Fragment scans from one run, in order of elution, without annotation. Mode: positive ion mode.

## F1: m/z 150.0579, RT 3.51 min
Peak m/z & Relative intensity \\
131.018 & 1000 \\
123.094 & 784 \\
128.038 & 771 \\
107.083 & 757 \\
134.936 & 703 \\
133.035 & 567 \\
130.966 & 527 \\
137.092 & 406 \\

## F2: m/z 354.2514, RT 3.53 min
Peak m/z & Relative intensity \\
157.123 & 1000 \\
239.181 & 1000 \\
182.913 & 913 \\
80.947 & 870 \\
240.172 & 783 \\
294.142 & 783 \\
336.877 & 725 \\
269.109 & 710 \\
183.101 & 696 \\
174.051 & 681 \\
346.164 & 667 \\
352.223 & 667 \\
203.034 & 652 \\
254.019 & 652 \\
331.123 & 652 \\
173.124 & 638 \\
89.056 & 594 \\
174.117 & 594 \\

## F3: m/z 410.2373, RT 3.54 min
Peak m/z & Relative intensity \\
393.207 & 1000 \\
342.100 & 460 \\
393.292 & 446 \\
175.131 & 439 \\
300.249 & 439 \\
95.085 & 425 \\
219.070 & 425 \\
262.134 & 388 \\
113.060 & 381 \\
355.907 & 381 \\
173.135 & 374 \\
161.138 & 367 \\
173.080 & 367 \\
257.226 & 360 \\
261.130 & 360 \\
287.899 & 360 \\
205.192 & 353 \\
293.134 & 353 \\

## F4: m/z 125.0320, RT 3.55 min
Peak m/z & Relative intensity \\
100.991 & 1000 \\
102.032 & 973 \\
125.036 & 946 \\
119.942 & 918 \\
123.023 & 671 \\

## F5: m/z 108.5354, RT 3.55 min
Peak m/z & Relative intensity \\
98.940 & 1000 \\
97.991 & 743 \\
100.132 & 729 \\
79.016 & 686 \\

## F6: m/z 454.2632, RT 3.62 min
Peak m/z & Relative intensity \\
454.265 & 1000 \\
173.081 & 579 \\
261.140 & 317 \\
115.115 & 228 \\
305.174 & 222 \\
223.129 & 209 \\
430.949 & 203 \\
197.118 & 200 \\
125.031 & 197 \\
349.183 & 175 \\
383.035 & 175 \\
217.948 & 160 \\
155.073 & 148 \\
438.253 & 148 \\
157.088 & 138 \\
307.118 & 138 \\
437.237 & 129 \\
174.080 & 123 \\

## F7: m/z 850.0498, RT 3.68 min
Peak m/z & Relative intensity \\
808.000 & 1000 \\
237.009 & 837 \\
225.935 & 624 \\
641.200 & 581 \\
248.919 & 556 \\
281.143 & 521 \\
349.033 & 521 \\
785.257 & 513 \\
434.862 & 496 \\
195.047 & 487 \\
434.095 & 479 \\
390.148 & 470 \\
413.254 & 427 \\
749.962 & 427 \\
808.154 & 427 \\
764.303 & 419 \\
357.134 & 410 \\
364.034 & 410 \\

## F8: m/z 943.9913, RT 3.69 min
Peak m/z & Relative intensity \\
943.990 & 1000 \\
326.947 & 103 \\
301.118 & 99 \\
668.681 & 93 \\
641.523 & 90 \\
735.169 & 90 \\
776.026 & 87 \\
623.967 & 85 \\
193.048 & 84 \\
706.837 & 82 \\
748.993 & 81 \\
175.031 & 79 \\
193.103 & 78 \\
227.275 & 74 \\
371.223 & 73 \\
134.016 & 70 \\
347.008 & 68 \\
357.988 & 65 \\

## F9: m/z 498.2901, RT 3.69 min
Peak m/z & Relative intensity \\
498.295 & 1000 \\
173.079 & 386 \\
155.069 & 321 \\
349.192 & 256 \\
175.105 & 228 \\
232.126 & 225 \\
106.057 & 220 \\
263.142 & 220 \\
111.044 & 214 \\
481.271 & 183 \\
459.847 & 180 \\
404.876 & 177 \\
174.086 & 169 \\
417.358 & 169 \\
261.947 & 166 \\
184.076 & 163 \\
296.811 & 163 \\
417.797 & 158 \\

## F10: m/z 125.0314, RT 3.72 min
Peak m/z & Relative intensity \\
102.034 & 1000 \\
84.959 & 817 \\
125.035 & 803 \\
108.044 & 789 \\

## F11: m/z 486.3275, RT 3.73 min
Peak m/z & Relative intensity \\
486.327 & 1000 \\
147.100 & 193 \\
355.997 & 96 \\
129.093 & 93 \\
358.898 & 88 \\
411.208 & 82 \\
113.094 & 76 \\
131.069 & 74 \\
407.010 & 74 \\
178.018 & 73 \\
307.174 & 73 \\
103.072 & 70 \\
106.849 & 70 \\
261.163 & 70 \\
305.167 & 70 \\
234.957 & 65 \\
319.031 & 65 \\
199.119 & 64 \\

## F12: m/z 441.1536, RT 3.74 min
Peak m/z & Relative intensity \\
441.157 & 1000 \\
149.100 & 643 \\
122.061 & 634 \\
109.102 & 616 \\
193.971 & 571 \\
195.108 & 536 \\
425.314 & 464 \\
257.086 & 438 \\
422.123 & 438 \\
426.470 & 428 \\
401.089 & 420 \\
423.337 & 411 \\
299.192 & 384 \\
301.087 & 384 \\
399.994 & 384 \\
283.069 & 375 \\
422.041 & 375 \\
439.126 & 357 \\

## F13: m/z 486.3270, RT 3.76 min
Peak m/z & Relative intensity \\
486.327 & 1000 \\
103.075 & 341 \\
471.309 & 172 \\
89.073 & 169 \\
133.083 & 153 \\
173.119 & 144 \\
367.837 & 144 \\
404.971 & 144 \\
77.929 & 136 \\
312.190 & 136 \\
421.216 & 132 \\
135.097 & 130 \\
83.047 & 123 \\
241.137 & 123 \\
402.188 & 123 \\
412.264 & 123 \\
469.299 & 123 \\
392.082 & 121 \\

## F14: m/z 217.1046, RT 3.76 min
Peak m/z & Relative intensity \\
217.104 & 1000 \\
123.085 & 375 \\
155.111 & 338 \\
89.022 & 277 \\
124.086 & 263 \\
207.769 & 263 \\
98.920 & 258 \\
129.846 & 258 \\
199.037 & 258 \\
159.095 & 216 \\
191.084 & 216 \\
177.165 & 202 \\
173.061 & 178 \\
159.002 & 108 \\
189.009 & 89 \\

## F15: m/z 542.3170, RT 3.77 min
Peak m/z & Relative intensity \\
542.313 & 1000 \\
155.069 & 593 \\
498.490 & 593 \\
507.502 & 577 \\
525.285 & 439 \\
217.108 & 402 \\
261.133 & 376 \\
395.479 & 360 \\
282.047 & 354 \\
433.938 & 339 \\
442.155 & 333 \\
424.466 & 323 \\
337.144 & 317 \\
349.753 & 317 \\
181.054 & 307 \\
283.153 & 307 \\
507.997 & 307 \\
250.918 & 296 \\

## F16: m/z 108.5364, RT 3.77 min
Peak m/z & Relative intensity \\
98.511 & 1000 \\
97.517 & 712 \\
87.003 & 311 \\

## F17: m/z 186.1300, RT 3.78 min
Peak m/z & Relative intensity \\
163.114 & 1000 \\
186.130 & 481 \\
145.104 & 473 \\
181.125 & 423 \\
131.082 & 318 \\
139.112 & 297 \\
182.837 & 255 \\
151.075 & 251 \\
163.963 & 234 \\
127.062 & 230 \\
109.007 & 226 \\
127.094 & 226 \\
76.027 & 213 \\
99.058 & 205 \\
164.116 & 176 \\
125.035 & 172 \\
166.121 & 155 \\
163.150 & 146 \\

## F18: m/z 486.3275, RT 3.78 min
Peak m/z & Relative intensity \\
486.334 & 1000 \\
147.102 & 390 \\
241.106 & 298 \\
269.079 & 298 \\
311.123 & 272 \\
103.075 & 254 \\
378.036 & 254 \\
129.089 & 250 \\
87.043 & 219 \\
191.125 & 215 \\
297.188 & 211 \\
221.135 & 206 \\
274.012 & 202 \\
285.970 & 184 \\
366.195 & 184 \\
369.111 & 184 \\
113.058 & 175 \\
386.939 & 171 \\

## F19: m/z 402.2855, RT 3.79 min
Peak m/z & Relative intensity \\
402.283 & 1000 \\
400.273 & 303 \\
334.266 & 154 \\
309.093 & 113 \\
383.264 & 109 \\
174.939 & 106 \\
225.185 & 106 \\
210.036 & 104 \\
163.036 & 102 \\
307.108 & 99 \\
192.854 & 91 \\
360.146 & 88 \\
219.165 & 86 \\
217.957 & 82 \\
385.228 & 82 \\
233.075 & 81 \\
302.233 & 79 \\
232.159 & 75 \\

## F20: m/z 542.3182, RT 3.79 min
Peak m/z & Relative intensity \\
542.317 & 1000 \\
498.500 & 372 \\
261.132 & 287 \\
525.290 & 241 \\
173.084 & 199 \\
272.997 & 187 \\
133.083 & 185 \\
396.883 & 175 \\
507.520 & 163 \\
307.167 & 161 \\
155.069 & 158 \\
498.545 & 158 \\
130.059 & 151 \\
177.115 & 151 \\
342.924 & 148 \\
323.928 & 146 \\
174.091 & 144 \\
175.987 & 141 \\

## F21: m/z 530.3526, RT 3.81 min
Peak m/z & Relative intensity \\
530.351 & 1000 \\
129.092 & 166 \\
133.083 & 166 \\
103.076 & 161 \\
261.169 & 161 \\
147.105 & 159 \\
140.063 & 152 \\
130.096 & 146 \\
173.928 & 128 \\
431.122 & 128 \\
486.958 & 126 \\
284.888 & 121 \\
210.125 & 119 \\
363.015 & 119 \\
472.058 & 119 \\
513.320 & 119 \\
393.193 & 117 \\
237.968 & 114 \\

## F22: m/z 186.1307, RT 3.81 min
Peak m/z & Relative intensity \\
163.114 & 1000 \\
162.010 & 439 \\
163.943 & 327 \\
106.943 & 285 \\
181.118 & 276 \\
140.153 & 271 \\
113.062 & 262 \\
127.093 & 229 \\
122.096 & 215 \\
127.073 & 215 \\
144.079 & 210 \\
145.107 & 206 \\
164.124 & 206 \\
75.026 & 122 \\
139.072 & 122 \\
150.928 & 103 \\
124.915 & 28 \\

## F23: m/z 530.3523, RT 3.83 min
Peak m/z & Relative intensity \\
530.354 & 1000 \\
103.074 & 261 \\
129.091 & 222 \\
313.195 & 157 \\
472.036 & 152 \\
142.939 & 147 \\
173.122 & 140 \\
386.935 & 140 \\
117.094 & 135 \\
341.222 & 130 \\
179.123 & 128 \\
210.863 & 126 \\
496.253 & 126 \\
195.978 & 123 \\
280.170 & 123 \\
131.104 & 114 \\
343.952 & 109 \\
273.226 & 106 \\

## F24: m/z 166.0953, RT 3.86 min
Peak m/z & Relative intensity \\
166.092 & 1000 \\
120.984 & 518 \\
124.084 & 452 \\
84.958 & 435 \\
125.073 & 405 \\
125.957 & 399 \\
102.968 & 393 \\
82.025 & 381 \\
109.100 & 381 \\
125.984 & 381 \\
120.080 & 351 \\
143.996 & 351 \\
96.064 & 274 \\
151.098 & 274 \\

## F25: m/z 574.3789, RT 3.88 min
Peak m/z & Relative intensity \\
574.380 & 1000 \\
278.957 & 335 \\
177.115 & 317 \\
183.045 & 300 \\
133.086 & 296 \\
366.135 & 261 \\
268.105 & 252 \\
182.953 & 248 \\
349.222 & 248 \\
548.257 & 244 \\
383.089 & 230 \\
177.019 & 226 \\
532.523 & 222 \\
244.918 & 217 \\
530.108 & 209 \\
320.933 & 204 \\
278.058 & 200 \\
142.939 & 191 \\

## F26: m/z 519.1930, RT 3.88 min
Peak m/z & Relative intensity \\
519.193 & 1000 \\
197.990 & 384 \\
95.013 & 377 \\
227.131 & 371 \\
255.218 & 365 \\
232.071 & 352 \\
197.121 & 333 \\
245.070 & 327 \\
164.920 & 321 \\
233.078 & 314 \\
195.103 & 302 \\
353.219 & 296 \\
283.183 & 289 \\
151.080 & 271 \\
161.067 & 264 \\
319.155 & 264 \\
460.124 & 258 \\
118.000 & 251 \\

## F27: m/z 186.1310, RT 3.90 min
Peak m/z & Relative intensity \\
163.114 & 1000 \\
186.130 & 374 \\
181.123 & 301 \\
143.991 & 194 \\
128.097 & 175 \\
145.102 & 167 \\
127.093 & 150 \\
144.092 & 145 \\
109.063 & 139 \\
107.947 & 131 \\
164.118 & 131 \\
161.969 & 115 \\
171.106 & 107 \\
175.831 & 96 \\
115.998 & 93 \\
119.056 & 93 \\
165.929 & 93 \\
162.990 & 68 \\

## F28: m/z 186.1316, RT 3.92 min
Peak m/z & Relative intensity \\
186.133 & 1000 \\
163.114 & 981 \\
127.093 & 594 \\
99.065 & 269 \\
125.064 & 258 \\
163.133 & 251 \\
109.065 & 244 \\
143.995 & 225 \\
181.949 & 203 \\
171.033 & 192 \\
181.125 & 192 \\
145.100 & 188 \\
162.008 & 173 \\
132.966 & 159 \\
162.106 & 155 \\
85.032 & 140 \\
146.106 & 125 \\
164.116 & 122 \\

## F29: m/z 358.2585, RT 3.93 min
Peak m/z & Relative intensity \\
358.260 & 1000 \\
161.130 & 306 \\
281.183 & 286 \\
184.075 & 276 \\
166.083 & 272 \\
121.097 & 223 \\
269.158 & 223 \\
151.147 & 206 \\
127.078 & 203 \\
164.919 & 199 \\
342.222 & 199 \\
144.103 & 179 \\
226.871 & 176 \\
180.152 & 169 \\
105.069 & 166 \\
185.073 & 163 \\
177.165 & 153 \\
95.081 & 146 \\

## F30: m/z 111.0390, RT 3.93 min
Peak m/z & Relative intensity \\
99.012 & 1000 \\
96.008 & 791 \\
79.016 & 616 \\
98.989 & 570 \\
75.959 & 535 \\
88.022 & 337 \\
99.063 & 302 \\

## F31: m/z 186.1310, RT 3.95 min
Peak m/z & Relative intensity \\
163.115 & 1000 \\
186.129 & 465 \\
181.125 & 423 \\
164.118 & 293 \\
116.002 & 252 \\
103.059 & 219 \\
128.101 & 206 \\
143.996 & 203 \\
135.088 & 190 \\
100.969 & 181 \\
121.066 & 181 \\
145.104 & 181 \\
79.011 & 168 \\
162.004 & 145 \\
145.076 & 119 \\
146.957 & 113 \\
127.090 & 110 \\
154.933 & 110 \\

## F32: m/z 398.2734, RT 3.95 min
Peak m/z & Relative intensity \\
398.277 & 1000 \\
103.076 & 572 \\
147.102 & 373 \\
232.080 & 246 \\
337.925 & 237 \\
374.901 & 233 \\
356.083 & 212 \\
383.214 & 212 \\
279.948 & 195 \\
211.040 & 191 \\
337.136 & 186 \\
236.893 & 178 \\
396.195 & 174 \\
220.854 & 165 \\
267.087 & 161 \\
337.104 & 157 \\
396.654 & 148 \\
352.991 & 144 \\

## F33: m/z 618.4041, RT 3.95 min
Peak m/z & Relative intensity \\
618.397 & 1000 \\
337.096 & 458 \\
292.957 & 382 \\
173.114 & 363 \\
616.319 & 350 \\
602.085 & 338 \\
97.068 & 331 \\
521.988 & 312 \\
359.980 & 306 \\
367.955 & 306 \\
455.993 & 306 \\
439.009 & 299 \\
479.852 & 280 \\
426.172 & 274 \\
335.179 & 268 \\
343.941 & 268 \\
543.163 & 261 \\
240.005 & 255 \\

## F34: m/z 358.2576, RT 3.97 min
Peak m/z & Relative intensity \\
358.260 & 1000 \\
151.146 & 458 \\
263.132 & 388 \\
109.107 & 367 \\
269.171 & 367 \\
323.116 & 351 \\
168.035 & 324 \\
209.158 & 324 \\
356.334 & 324 \\
93.070 & 314 \\
99.043 & 298 \\
193.991 & 298 \\
152.945 & 292 \\
332.948 & 287 \\
231.971 & 282 \\
198.113 & 277 \\
104.105 & 239 \\
198.864 & 234 \\

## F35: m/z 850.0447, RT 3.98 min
Peak m/z & Relative intensity \\
807.999 & 1000 \\
396.124 & 487 \\
419.159 & 404 \\
156.041 & 378 \\
455.080 & 378 \\
320.915 & 372 \\
407.066 & 372 \\
762.809 & 353 \\
174.098 & 340 \\
734.882 & 340 \\
847.258 & 321 \\
379.030 & 314 \\
453.966 & 314 \\
808.148 & 314 \\
379.143 & 308 \\
337.943 & 301 \\
495.966 & 301 \\
431.948 & 295 \\

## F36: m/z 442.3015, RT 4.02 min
Peak m/z & Relative intensity \\
442.305 & 1000 \\
103.073 & 198 \\
147.102 & 164 \\
341.226 & 164 \\
195.008 & 121 \\
191.075 & 113 \\
308.884 & 104 \\
135.102 & 97 \\
122.033 & 96 \\
177.109 & 94 \\
317.927 & 94 \\
104.077 & 91 \\
117.095 & 91 \\
205.150 & 91 \\
396.203 & 86 \\
303.163 & 84 \\
148.106 & 83 \\
297.178 & 83 \\

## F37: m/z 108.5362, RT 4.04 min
Peak m/z & Relative intensity \\
98.510 & 1000 \\
86.988 & 393 \\
97.928 & 280 \\
97.991 & 100 \\

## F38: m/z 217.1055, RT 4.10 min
Peak m/z & Relative intensity \\
217.106 & 1000 \\
136.032 & 438 \\
199.136 & 392 \\
146.048 & 294 \\
169.995 & 253 \\
198.119 & 201 \\
188.005 & 150 \\

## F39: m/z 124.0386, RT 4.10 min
Peak m/z & Relative intensity \\
124.039 & 1000 \\
100.044 & 825 \\
79.064 & 722 \\
106.072 & 680 \\
98.026 & 650 \\

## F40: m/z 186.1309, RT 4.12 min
Peak m/z & Relative intensity \\
163.115 & 1000 \\
186.130 & 728 \\
127.091 & 382 \\
102.087 & 360 \\
115.113 & 294 \\
162.012 & 250 \\
140.085 & 246 \\
167.114 & 246 \\
145.103 & 237 \\
141.148 & 228 \\
181.132 & 224 \\
180.014 & 202 \\
167.140 & 180 \\
181.949 & 175 \\
145.927 & 110 \\
163.795 & 83 \\

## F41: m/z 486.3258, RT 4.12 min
Peak m/z & Relative intensity \\
486.326 & 1000 \\
177.115 & 468 \\
254.203 & 460 \\
363.188 & 460 \\
231.977 & 439 \\
444.142 & 439 \\
261.108 & 425 \\
429.271 & 425 \\
473.035 & 425 \\
451.264 & 417 \\
85.063 & 396 \\
325.129 & 396 \\
227.188 & 388 \\
257.181 & 381 \\
136.922 & 374 \\
291.082 & 360 \\
407.115 & 360 \\
142.941 & 345 \\

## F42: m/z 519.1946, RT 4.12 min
Peak m/z & Relative intensity \\
519.196 & 1000 \\
498.488 & 246 \\
275.212 & 241 \\
411.119 & 198 \\
177.046 & 195 \\
325.141 & 189 \\
237.107 & 181 \\
154.084 & 175 \\
480.488 & 160 \\
155.106 & 158 \\
443.134 & 158 \\
309.125 & 155 \\
481.111 & 146 \\
253.032 & 140 \\
507.497 & 140 \\
328.812 & 135 \\
433.938 & 135 \\
232.968 & 132 \\

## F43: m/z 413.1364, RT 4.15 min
Peak m/z & Relative intensity \\
142.939 & 1000 \\
120.090 & 286 \\
171.119 & 274 \\
271.205 & 255 \\
203.051 & 247 \\
388.090 & 247 \\
132.103 & 243 \\
198.141 & 243 \\
108.106 & 239 \\
103.099 & 235 \\
197.134 & 232 \\
212.159 & 228 \\
258.215 & 220 \\
253.191 & 216 \\
180.151 & 208 \\
254.202 & 208 \\
313.206 & 205 \\
395.198 & 205 \\

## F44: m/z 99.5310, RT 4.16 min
Peak m/z & Relative intensity \\
98.982 & 1000 \\

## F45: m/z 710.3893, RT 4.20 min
Peak m/z & Relative intensity \\
278.191 & 1000 \\
233.133 & 367 \\
191.085 & 253 \\
279.195 & 235 \\
234.138 & 222 \\
392.331 & 141 \\
447.177 & 125 \\
652.409 & 123 \\
599.197 & 115 \\
286.892 & 114 \\
183.101 & 108 \\
280.194 & 108 \\
249.826 & 102 \\
273.076 & 101 \\
235.103 & 95 \\
454.758 & 91 \\
218.104 & 89 \\
530.049 & 89 \\

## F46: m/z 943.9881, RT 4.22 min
Peak m/z & Relative intensity \\
943.985 & 1000 \\
803.121 & 390 \\
570.247 & 379 \\
583.837 & 328 \\
457.790 & 318 \\
416.157 & 308 \\
896.768 & 308 \\
461.929 & 297 \\
346.175 & 292 \\
455.144 & 292 \\
795.955 & 292 \\
223.102 & 287 \\
727.717 & 287 \\
418.845 & 272 \\
397.957 & 267 \\
370.105 & 256 \\
216.869 & 241 \\
384.913 & 236 \\

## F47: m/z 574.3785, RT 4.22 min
Peak m/z & Relative intensity \\
574.384 & 1000 \\
376.913 & 624 \\
307.080 & 587 \\
358.134 & 560 \\
297.942 & 550 \\
82.000 & 542 \\
494.705 & 532 \\
507.117 & 532 \\
103.075 & 514 \\
166.091 & 514 \\
217.191 & 514 \\
571.325 & 477 \\
291.075 & 468 \\
513.854 & 468 \\
383.152 & 459 \\
460.056 & 459 \\
533.115 & 449 \\
291.109 & 422 \\

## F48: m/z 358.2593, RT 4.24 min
Peak m/z & Relative intensity \\
358.255 & 1000 \\
163.071 & 432 \\
121.064 & 261 \\
155.158 & 261 \\
138.089 & 257 \\
299.117 & 228 \\
274.131 & 220 \\
258.104 & 216 \\
268.913 & 216 \\
162.138 & 212 \\
162.019 & 208 \\
203.068 & 208 \\
257.223 & 203 \\
161.140 & 199 \\
132.099 & 195 \\
95.083 & 187 \\
155.141 & 174 \\
296.232 & 174 \\

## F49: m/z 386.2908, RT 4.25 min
Peak m/z & Relative intensity \\
386.289 & 1000 \\
161.059 & 128 \\
369.242 & 128 \\
113.098 & 124 \\
255.222 & 123 \\
144.101 & 112 \\
189.157 & 109 \\
349.137 & 101 \\
117.097 & 97 \\
123.041 & 97 \\
165.170 & 97 \\
287.168 & 97 \\
209.081 & 94 \\
307.143 & 87 \\
373.428 & 82 \\
124.119 & 80 \\
145.105 & 80 \\
107.083 & 78 \\

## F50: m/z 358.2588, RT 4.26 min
Peak m/z & Relative intensity \\
358.260 & 1000 \\
251.078 & 244 \\
156.150 & 233 \\
155.143 & 226 \\
85.028 & 222 \\
310.216 & 219 \\
137.135 & 215 \\
152.869 & 211 \\
229.140 & 189 \\
233.032 & 178 \\
162.116 & 170 \\
336.914 & 170 \\
169.089 & 159 \\
340.752 & 159 \\
113.098 & 156 \\
197.149 & 137 \\
300.160 & 133 \\
322.938 & 119 \\

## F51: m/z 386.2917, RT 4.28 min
Peak m/z & Relative intensity \\
386.289 & 1000 \\
211.100 & 161 \\
384.275 & 144 \\
289.822 & 128 \\
309.205 & 122 \\
163.145 & 120 \\
190.162 & 120 \\
95.085 & 118 \\
85.028 & 116 \\
93.070 & 116 \\
212.921 & 116 \\
371.250 & 116 \\
174.947 & 111 \\
276.235 & 107 \\
109.111 & 103 \\
122.101 & 103 \\
97.100 & 101 \\
371.204 & 101 \\

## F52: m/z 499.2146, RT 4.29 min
Peak m/z & Relative intensity \\
499.219 & 1000 \\
145.103 & 199 \\
239.144 & 194 \\
160.943 & 159 \\
138.993 & 156 \\
191.106 & 145 \\
441.198 & 142 \\
419.981 & 139 \\
437.137 & 136 \\
221.138 & 130 \\
403.058 & 130 \\
442.301 & 124 \\
371.173 & 121 \\
497.228 & 118 \\
390.848 & 116 \\
481.037 & 116 \\
481.159 & 104 \\
177.949 & 101 \\

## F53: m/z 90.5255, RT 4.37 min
Peak m/z & Relative intensity \\
88.024 & 1000 \\
79.015 & 558 \\
88.526 & 471 \\

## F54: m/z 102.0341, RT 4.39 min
Peak m/z & Relative intensity \\
88.024 & 1000 \\
79.020 & 618 \\
97.027 & 323 \\
97.041 & 314 \\
84.957 & 250 \\
88.085 & 50 \\

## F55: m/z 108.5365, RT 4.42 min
Peak m/z & Relative intensity \\
98.511 & 1000 \\
97.513 & 278 \\
89.940 & 270 \\
104.479 & 196 \\
99.967 & 126 \\

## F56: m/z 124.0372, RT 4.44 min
Peak m/z & Relative intensity \\
124.037 & 1000 \\
105.099 & 319 \\
91.029 & 260 \\

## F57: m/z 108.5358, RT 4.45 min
Peak m/z & Relative intensity \\
98.512 & 1000 \\
87.005 & 288 \\

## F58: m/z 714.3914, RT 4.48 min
Peak m/z & Relative intensity \\
714.390 & 1000 \\
314.027 & 237 \\
433.210 & 227 \\
173.114 & 220 \\
542.219 & 220 \\
569.284 & 220 \\
299.894 & 217 \\
307.812 & 217 \\
192.077 & 203 \\
325.189 & 203 \\
133.088 & 190 \\
434.212 & 190 \\
217.121 & 186 \\
475.065 & 186 \\
485.223 & 186 \\
132.103 & 183 \\
199.127 & 183 \\
350.192 & 183 \\

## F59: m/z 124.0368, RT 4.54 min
Peak m/z & Relative intensity \\
124.039 & 1000 \\
106.072 & 684 \\

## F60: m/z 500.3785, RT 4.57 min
Peak m/z & Relative intensity \\
500.374 & 1000 \\
175.132 & 857 \\
115.072 & 778 \\
291.219 & 770 \\
271.092 & 659 \\
483.364 & 595 \\
85.067 & 524 \\
388.869 & 516 \\
133.099 & 508 \\
217.142 & 508 \\
217.951 & 508 \\
146.093 & 484 \\
219.109 & 484 \\
274.905 & 484 \\
115.115 & 468 \\
122.070 & 468 \\
393.004 & 452 \\
465.279 & 452 \\

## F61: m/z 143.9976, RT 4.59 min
Peak m/z & Relative intensity \\
84.957 & 1000 \\
109.024 & 559 \\
122.027 & 425 \\
127.051 & 409 \\
120.979 & 402 \\
98.058 & 378 \\
99.047 & 291 \\
121.965 & 283 \\
143.998 & 283 \\

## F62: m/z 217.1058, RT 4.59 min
Peak m/z & Relative intensity \\
217.103 & 1000 \\
163.076 & 269 \\
187.082 & 257 \\
191.007 & 249 \\
197.012 & 249 \\
174.989 & 229 \\
198.144 & 229 \\
185.078 & 220 \\
137.024 & 192 \\
193.200 & 184 \\
200.090 & 155 \\
174.947 & 139 \\
188.103 & 131 \\
193.219 & 94 \\

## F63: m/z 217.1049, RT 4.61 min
Peak m/z & Relative intensity \\
217.104 & 1000 \\
176.972 & 364 \\
97.987 & 207 \\
199.093 & 194 \\
118.090 & 182 \\
90.976 & 160 \\
158.957 & 151 \\
178.050 & 147 \\
188.029 & 141 \\
175.149 & 138 \\
200.006 & 132 \\
194.936 & 122 \\
151.973 & 113 \\
199.133 & 91 \\
176.953 & 75 \\

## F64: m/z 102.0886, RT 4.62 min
Peak m/z & Relative intensity \\
88.022 & 1000 \\
79.018 & 369 \\
97.029 & 332 \\
77.061 & 197 \\
91.094 & 86 \\
77.014 & 70 \\

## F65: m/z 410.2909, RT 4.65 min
Peak m/z & Relative intensity \\
410.290 & 1000 \\
141.098 & 66 \\
110.105 & 55 \\
311.920 & 53 \\
350.894 & 51 \\
144.101 & 50 \\
205.198 & 49 \\
231.182 & 49 \\
175.036 & 48 \\
100.086 & 48 \\
296.088 & 48 \\
355.164 & 48 \\
85.024 & 47 \\
183.133 & 47 \\
209.152 & 47 \\
151.111 & 46 \\
207.176 & 46 \\
119.086 & 45 \\

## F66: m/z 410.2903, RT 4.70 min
Peak m/z & Relative intensity \\
205.192 & 1000 \\
115.113 & 798 \\
151.148 & 707 \\
273.098 & 697 \\
299.110 & 656 \\
117.094 & 646 \\
191.182 & 606 \\
225.134 & 575 \\
99.086 & 555 \\
392.110 & 545 \\
310.871 & 535 \\
164.991 & 525 \\
271.101 & 525 \\
107.083 & 485 \\
318.140 & 485 \\
132.998 & 465 \\
231.194 & 465 \\
406.056 & 465 \\

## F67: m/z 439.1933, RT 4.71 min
Peak m/z & Relative intensity \\
439.193 & 1000 \\
348.913 & 173 \\
395.827 & 173 \\
160.084 & 168 \\
110.070 & 162 \\
89.058 & 152 \\
247.141 & 149 \\
270.980 & 146 \\
396.875 & 146 \\
437.244 & 136 \\
177.160 & 133 \\
303.869 & 133 \\
141.070 & 130 \\
159.077 & 130 \\
243.966 & 130 \\
436.210 & 130 \\
285.103 & 120 \\
396.990 & 120 \\

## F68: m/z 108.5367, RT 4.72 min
Peak m/z & Relative intensity \\
105.020 & 1000 \\
99.050 & 175 \\

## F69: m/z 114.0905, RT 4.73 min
Peak m/z & Relative intensity \\
114.090 & 1000 \\
109.872 & 295 \\

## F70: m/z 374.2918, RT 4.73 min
Peak m/z & Relative intensity \\
374.290 & 1000 \\
185.081 & 543 \\
160.069 & 521 \\
372.260 & 428 \\
145.053 & 393 \\
163.056 & 393 \\
334.961 & 371 \\
345.159 & 371 \\
227.128 & 364 \\
220.878 & 357 \\
357.247 & 350 \\
271.187 & 314 \\
315.229 & 307 \\
333.144 & 279 \\
144.106 & 271 \\
85.030 & 264 \\
341.226 & 257 \\
331.213 & 221 \\

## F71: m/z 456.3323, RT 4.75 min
Peak m/z & Relative intensity \\
456.331 & 1000 \\
176.066 & 370 \\
80.950 & 291 \\
454.106 & 286 \\
157.048 & 278 \\
240.915 & 269 \\
353.092 & 247 \\
127.078 & 242 \\
358.703 & 234 \\
248.042 & 225 \\
259.886 & 225 \\
400.858 & 220 \\
285.177 & 216 \\
435.219 & 207 \\
280.174 & 203 \\
375.968 & 203 \\
421.286 & 203 \\
277.962 & 189 \\

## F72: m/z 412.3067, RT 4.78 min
Peak m/z & Relative intensity \\
412.307 & 1000 \\
99.078 & 224 \\
222.150 & 138 \\
353.272 & 128 \\
149.127 & 124 \\
100.084 & 112 \\
251.208 & 112 \\
173.098 & 110 \\
204.183 & 110 \\
233.233 & 110 \\
289.839 & 110 \\
410.292 & 110 \\
162.108 & 104 \\
210.148 & 98 \\
235.951 & 96 \\
236.171 & 96 \\
353.240 & 94 \\
349.114 & 91 \\

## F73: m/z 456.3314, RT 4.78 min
Peak m/z & Relative intensity \\
456.330 & 1000 \\
213.188 & 678 \\
131.102 & 585 \\
253.222 & 467 \\
396.911 & 401 \\
160.122 & 395 \\
395.171 & 388 \\
452.011 & 388 \\
217.139 & 382 \\
259.975 & 368 \\
289.213 & 368 \\
137.096 & 362 \\
279.908 & 362 \\
97.066 & 355 \\
99.076 & 329 \\
365.272 & 329 \\
311.183 & 322 \\
373.763 & 322 \\

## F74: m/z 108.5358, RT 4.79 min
Peak m/z & Relative intensity \\
98.512 & 1000 \\
87.006 & 357 \\
98.316 & 286 \\
104.898 & 133 \\
99.552 & 122 \\

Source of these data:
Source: Homo sapiens
MS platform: maXis
Sample: method: C18 positive ESI, maXis Q-TOF; clinical group: healthy; time: week 6; treatment: common beauty products applied; material: skin swab, Armpit
Project: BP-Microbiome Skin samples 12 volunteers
